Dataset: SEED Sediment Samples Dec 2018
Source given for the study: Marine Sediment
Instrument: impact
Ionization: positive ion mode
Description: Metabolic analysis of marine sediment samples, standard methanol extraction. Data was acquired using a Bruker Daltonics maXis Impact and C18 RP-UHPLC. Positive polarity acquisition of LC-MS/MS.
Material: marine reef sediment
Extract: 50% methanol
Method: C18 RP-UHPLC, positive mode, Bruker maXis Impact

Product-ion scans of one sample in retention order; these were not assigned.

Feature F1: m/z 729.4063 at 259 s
-----
89.0603 ... 21
133.0851 ... 24
144.0778 ... 7
166.0902 ... 7
177.1122 ... 13
437.2346 ... 6
481.2646 ... 11
525.2852 ... 13
569.3173 ... 10
581.3103 ... 6
613.3453 ... 10
657.3663 ... 8
669.3621 ... 7
701.3940 ... 7
726.3984 ... 47
726.8967 ... 43
727.4021 ... 20
729.4059 ... 1000
-----

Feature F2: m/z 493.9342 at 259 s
-----
89.0579 ... 84
133.0868 ... 117
144.0751 ... 38
177.1123 ... 98
189.0409 ... 35
207.0545 ... 37
221.1392 ... 43
233.0656 ... 143
251.0818 ... 75
277.0968 ... 53
349.1797 ... 37
393.2096 ... 35
437.2369 ... 46
449.2341 ... 41
481.2606 ... 96
491.9275 ... 576
492.2624 ... 340
493.9333 ... 1000
-----

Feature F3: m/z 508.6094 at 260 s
-----
89.0604 ... 31
133.0858 ... 85
144.0757 ... 27
177.1127 ... 47
207.0537 ... 31
221.1384 ... 28
233.0700 ... 79
251.0768 ... 31
277.0951 ... 83
365.1507 ... 35
393.2073 ... 27
437.2347 ... 59
481.2716 ... 68
491.9222 ... 29
493.2607 ... 52
506.6021 ... 404
506.9362 ... 306
508.6086 ... 1000
-----

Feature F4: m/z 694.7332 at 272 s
-----
89.0590 ... 83
133.0864 ... 77
425.1637 ... 180
431.1793 ... 1000
432.1801 ... 129
493.1414 ... 67
499.0920 ... 58
501.0869 ... 52
569.3027 ... 48
613.3357 ... 53
645.3864 ... 44
-----

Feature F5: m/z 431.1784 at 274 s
-----
124.9372 ... 143
142.9489 ... 5
185.1153 ... 45
287.0624 ... 115
288.0708 ... 12
425.1613 ... 5
429.1549 ... 5
431.1783 ... 1000
-----

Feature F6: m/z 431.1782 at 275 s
-----
124.9369 ... 132
185.1153 ... 46
287.0610 ... 134
288.0699 ... 23
415.2238 ... 20
431.1788 ... 1000
-----

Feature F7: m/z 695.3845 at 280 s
-----
177.1089 ... 13
695.3834 ... 1000
-----

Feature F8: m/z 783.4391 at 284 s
-----
781.4011 ... 44
783.4382 ... 1000
-----

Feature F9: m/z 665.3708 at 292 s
-----
622.0309 ... 44
663.3544 ... 25
665.3705 ... 1000
-----

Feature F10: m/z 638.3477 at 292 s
-----
121.0788 ... 36
199.1302 ... 72
215.1269 ... 72
229.1412 ... 37
602.0277 ... 88
635.3613 ... 1000
636.3645 ... 280
-----

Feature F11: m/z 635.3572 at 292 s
-----
121.0738 ... 43
603.3569 ... 32
633.3947 ... 143
635.3618 ... 1000
-----

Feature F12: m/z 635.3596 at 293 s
-----
199.1372 ... 60
602.3757 ... 50
633.4023 ... 209
635.3589 ... 1000
-----

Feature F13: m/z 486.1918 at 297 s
-----
95.0844 ... 177
123.0431 ... 67
137.1310 ... 541
138.1374 ... 68
149.0231 ... 1000
150.0265 ... 149
166.0487 ... 460
171.0074 ... 156
222.9940 ... 133
259.0162 ... 90
284.1670 ... 99
302.1755 ... 171
314.0698 ... 79
319.2038 ... 79
327.0940 ... 82
334.0044 ... 125
352.0139 ... 122
370.0215 ... 188
387.0489 ... 70
388.0338 ... 401
389.0355 ... 69
486.1887 ... 200
-----

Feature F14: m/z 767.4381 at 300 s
-----
199.1327 ... 144
215.0971 ... 44
215.1292 ... 47
767.4447 ... 1000
-----

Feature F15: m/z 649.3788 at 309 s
-----
213.1481 ... 133
361.2127 ... 46
390.2346 ... 59
647.4155 ... 206
649.3746 ... 1000
-----

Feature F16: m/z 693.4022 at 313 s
-----
133.0873 ... 57
199.1310 ... 51
213.1459 ... 175
622.0396 ... 60
691.4114 ... 87
693.4027 ... 1000
-----

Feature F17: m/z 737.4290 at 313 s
-----
133.0865 ... 40
213.1474 ... 123
737.4272 ... 1000
-----

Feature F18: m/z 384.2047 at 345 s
-----
95.0843 ... 38
121.0270 ... 75
133.0280 ... 47
137.1322 ... 167
138.1356 ... 44
148.0373 ... 114
149.0237 ... 1000
150.0267 ... 66
154.1579 ... 53
165.0651 ... 36
166.0496 ... 221
284.1659 ... 130
301.1857 ... 29
314.0717 ... 31
-----

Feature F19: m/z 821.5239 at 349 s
-----
323.2582 ... 84
819.4943 ... 42
821.5237 ... 1000
-----

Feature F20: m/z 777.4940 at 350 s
-----
89.0613 ... 50
323.2581 ... 111
324.2614 ... 63
775.4916 ... 47
777.4976 ... 1000
-----

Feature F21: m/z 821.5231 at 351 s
-----
323.2578 ... 99
818.4917 ... 30
821.5236 ... 1000
-----

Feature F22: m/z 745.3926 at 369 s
-----
745.3959 ... 1000
-----

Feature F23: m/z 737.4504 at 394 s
-----
89.0604 ... 84
133.0879 ... 83
177.1103 ... 59
189.1680 ... 32
215.1265 ... 24
307.2639 ... 220
308.2675 ... 49
690.7491 ... 27
719.4366 ... 30
734.1080 ... 53
734.4423 ... 106
734.7673 ... 57
734.9602 ... 24
735.1138 ... 24
737.4474 ... 1000
-----

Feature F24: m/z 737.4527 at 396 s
-----
69.0709 ... 8
81.0685 ... 8
89.0589 ... 43
95.0847 ... 10
109.1013 ... 11
119.0880 ... 8
124.0809 ... 11
133.0857 ... 67
177.1128 ... 43
221.1397 ... 12
263.2391 ... 15
307.2635 ... 231
308.2709 ... 31
351.2898 ... 11
437.2317 ... 10
690.0999 ... 9
734.4352 ... 73
734.7713 ... 11
734.9395 ... 51
735.4388 ... 21
735.9407 ... 18
737.4490 ... 1000
-----

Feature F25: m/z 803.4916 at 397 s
-----
80.9481 ... 9
87.0437 ... 9
89.0606 ... 42
133.0858 ... 66
177.1115 ... 39
245.2314 ... 14
263.2367 ... 11
307.2634 ... 205
308.2668 ... 45
309.2694 ... 10
405.2203 ... 10
481.2587 ... 9
715.4221 ... 12
715.9413 ... 9
737.4508 ... 39
737.9465 ... 31
800.4833 ... 53
800.9779 ... 60
801.4849 ... 12
803.4881 ... 1000
-----

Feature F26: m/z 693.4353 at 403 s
-----
371.1548 ... 42
693.4370 ... 1000
-----

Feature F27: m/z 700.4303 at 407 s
-----
89.0630 ... 19
133.0879 ... 18
177.1111 ... 20
302.1787 ... 23
307.2647 ... 127
308.2677 ... 25
371.1584 ... 21
644.0159 ... 19
661.4189 ... 17
697.9241 ... 24
700.4293 ... 1000
-----

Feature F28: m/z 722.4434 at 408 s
-----
307.2640 ... 138
656.4039 ... 125
656.9025 ... 123
719.4286 ... 66
722.4443 ... 1000
-----

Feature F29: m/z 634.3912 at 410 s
-----
89.0593 ... 46
133.0872 ... 37
207.0548 ... 19
283.1803 ... 22
307.2607 ... 105
308.2658 ... 30
414.1967 ... 26
436.2036 ... 23
547.3427 ... 20
568.3424 ... 34
568.8551 ... 37
631.3925 ... 25
631.8757 ... 19
634.3884 ... 1000
-----

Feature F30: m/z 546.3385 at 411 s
-----
89.0570 ... 25
95.0870 ... 35
109.0987 ... 35
133.0894 ... 39
307.2637 ... 175
308.2673 ... 32
318.2466 ... 35
371.1642 ... 53
397.1655 ... 27
493.9965 ... 38
543.3220 ... 27
543.8267 ... 28
544.3361 ... 35
546.3358 ... 1000
-----
